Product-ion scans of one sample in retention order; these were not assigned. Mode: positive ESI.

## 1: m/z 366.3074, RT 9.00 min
Peak m/z	I
86.0955	3.4
124.9998	19.0
184.0729	100.0
185.0762	5.4
264.2681	65.6
265.2712	12.3
284.2925	3.7

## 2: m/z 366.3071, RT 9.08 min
Peak m/z	I
124.9995	16.4
184.0729	100.0
185.0751	4.7
264.2688	62.2
265.2722	12.7
284.2976	5.3

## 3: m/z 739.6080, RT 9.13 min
Peak m/z	I
109.1009	3.3
184.0728	61.5
263.2371	3.5
306.2787	4.0
381.2980	27.8
382.3027	7.0
599.5017	3.1
603.5353	100.0
604.5362	7.2

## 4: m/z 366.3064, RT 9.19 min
Peak m/z	I
86.0970	5.3
124.9994	12.8
184.0731	100.0
185.0773	7.8
264.2682	70.4
265.2706	14.6
284.2968	4.2

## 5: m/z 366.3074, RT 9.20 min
Peak m/z	I
86.0960	6.7
124.9989	17.5
184.0726	100.0
185.0768	5.2
264.2682	62.7
265.2723	13.0
284.2934	3.7

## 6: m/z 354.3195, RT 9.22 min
Peak m/z	I
86.0966	7.4
98.9843	4.0
124.9986	22.3
184.0732	100.0
185.0764	7.5
264.2681	65.0
265.2718	13.7

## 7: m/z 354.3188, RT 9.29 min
Peak m/z	I
86.0969	8.1
93.0705	3.5
124.9994	20.2
184.0726	100.0
185.0756	7.5
264.2688	90.8
265.2737	5.3

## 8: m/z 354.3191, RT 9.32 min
Peak m/z	I
82.0663	8.6
86.0977	6.1
98.9848	3.5
124.9984	26.5
166.0635	6.0
184.0725	100.0
185.0746	4.9
264.2672	87.0
265.2693	13.5

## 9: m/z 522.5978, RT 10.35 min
Peak m/z	I
184.0731	47.6
185.0774	4.9
270.3221	2.9
298.3431	3.1
381.3252	2.3
522.5982	100.0

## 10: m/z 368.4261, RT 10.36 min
Peak m/z	I
184.0721	16.5
264.2698	5.6
368.4254	100.0

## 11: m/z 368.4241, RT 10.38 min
Peak m/z	I
184.0711	20.7
264.2699	5.2
368.4255	100.0

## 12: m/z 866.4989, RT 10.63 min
Peak m/z	I
184.0728	10.9
289.9851	3.0
303.9864	6.6
305.9804	100.0
306.9812	19.3
307.9817	8.4
603.5340	9.1
604.5432	6.2
864.4858	4.6
866.4988	54.0

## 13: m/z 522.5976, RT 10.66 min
Peak m/z	I
184.0734	25.7
298.3481	2.3
381.3323	2.3
522.5959	100.0

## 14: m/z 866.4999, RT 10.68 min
Peak m/z	I
104.1078	3.8
146.9819	3.9
184.0727	8.8
207.9980	3.1
303.9858	6.5
305.9797	100.0
306.9806	20.3
307.9808	3.8
603.5353	11.1
604.5369	7.7
864.4874	5.1
866.4985	59.7

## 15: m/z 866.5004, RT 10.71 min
Peak m/z	I
104.1075	4.7
184.0721	12.5
303.9854	7.9
305.9796	100.0
306.9825	17.7
307.9815	7.2
603.5374	10.5
604.5356	5.7
864.4887	4.5
866.4970	60.2

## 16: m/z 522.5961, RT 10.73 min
Peak m/z	I
184.0737	28.6
283.2579	2.9
298.3466	3.7
522.5979	100.0

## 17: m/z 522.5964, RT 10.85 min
Peak m/z	I
184.0729	17.2
283.2600	2.9
298.3475	2.5
381.3322	2.9
522.5985	100.0

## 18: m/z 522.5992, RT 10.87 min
Peak m/z	I
184.0731	19.4
270.3138	2.8
381.3256	2.9
522.5973	100.0

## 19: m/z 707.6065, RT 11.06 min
Peak m/z	I
184.0725	14.4
185.0763	0.8
563.5441	0.5
705.5895	1.4
707.6061	100.0

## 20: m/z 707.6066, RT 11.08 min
Peak m/z	I
184.0729	28.3
185.0769	2.0
705.5899	7.9
707.6063	100.0

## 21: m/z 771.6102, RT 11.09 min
Peak m/z	I
184.0727	100.0
185.0759	6.5
341.3048	13.9
342.3092	3.1
627.5354	38.2
628.5386	21.2
629.5411	5.6
709.5074	3.6
768.5841	5.1
771.6110	3.0

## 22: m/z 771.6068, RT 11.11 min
Peak m/z	I
184.0729	100.0
185.0766	5.1
341.3055	12.8
342.3071	4.9
627.5352	36.0
628.5369	20.0
629.5426	4.7
768.5866	4.4

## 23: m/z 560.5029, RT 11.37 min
Peak m/z	I
559.4109	3.1
559.4582	2.1
559.5144	16.6
560.5015	100.0

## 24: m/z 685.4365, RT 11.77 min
Peak m/z	I
685.4362	100.0

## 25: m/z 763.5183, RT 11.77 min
Peak m/z	I
86.0963	3.4
101.0708	69.7
102.0727	3.1
146.9814	12.3
184.0726	100.0
185.0759	6.9
561.5225	9.4
562.5268	3.1
583.5063	5.8
627.5382	3.4
707.5004	32.1
708.5029	8.7
760.5837	7.9
761.5912	5.1

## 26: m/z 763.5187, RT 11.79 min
Peak m/z	I
101.0709	66.8
102.0736	4.0
146.9807	17.1
184.0728	100.0
185.0759	5.5
561.5265	9.3
562.5270	3.1
583.5066	4.9
627.5400	3.9
707.5002	30.5
708.5010	10.4
760.5866	8.3
761.5936	3.7

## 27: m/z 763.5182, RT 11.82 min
Peak m/z	I
101.0704	15.6
146.9801	15.7
184.0728	100.0
185.0753	6.3
561.5237	11.9
562.5272	3.1
583.5069	8.1
707.4988	39.2
708.5042	11.8
760.5890	8.1
761.5906	5.2

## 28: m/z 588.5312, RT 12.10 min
Peak m/z	I
115.9617	1.5
588.5339	100.0

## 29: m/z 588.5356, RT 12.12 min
Peak m/z	I
587.5477	23.8
588.5338	100.0

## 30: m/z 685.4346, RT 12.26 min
Peak m/z	I
685.4360	100.0

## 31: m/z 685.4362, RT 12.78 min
Peak m/z	I
617.5118	10.2
618.5109	11.0
685.4362	100.0

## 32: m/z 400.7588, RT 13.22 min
Peak m/z	I
86.0965	21.5
115.9627	20.8
117.9590	9.9
124.9995	24.1
130.9980	9.3
133.9713	8.7
140.9841	8.3
142.9988	9.6
148.9626	7.1
153.0187	9.7
154.9970	8.9
157.0136	12.2
166.0618	8.9
169.0042	9.9
171.0296	7.2
174.9900	16.8
181.0262	7.3
184.0730	100.0
184.9895	9.2
185.0086	19.5
187.0057	12.4
189.0056	28.0
190.9995	9.0
199.0009	12.6
203.0199	8.0
225.0437	10.8
253.0748	7.2
254.9563	10.3
258.0039	11.7
272.9875	7.2
314.0324	13.1
333.1508	10.5
334.1699	17.2
335.1627	16.4
337.1656	13.9
339.2202	7.7

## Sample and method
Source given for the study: food metagenome
MS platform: maXis
This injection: extract: ethanol; material: food and beverage; method: C18 RP-UHPLC, Bruker maXis Impact Q-TOF, positive mode LC-MS/MS
Title: Global Foodomics dataset 3500
Tags: food
Accession: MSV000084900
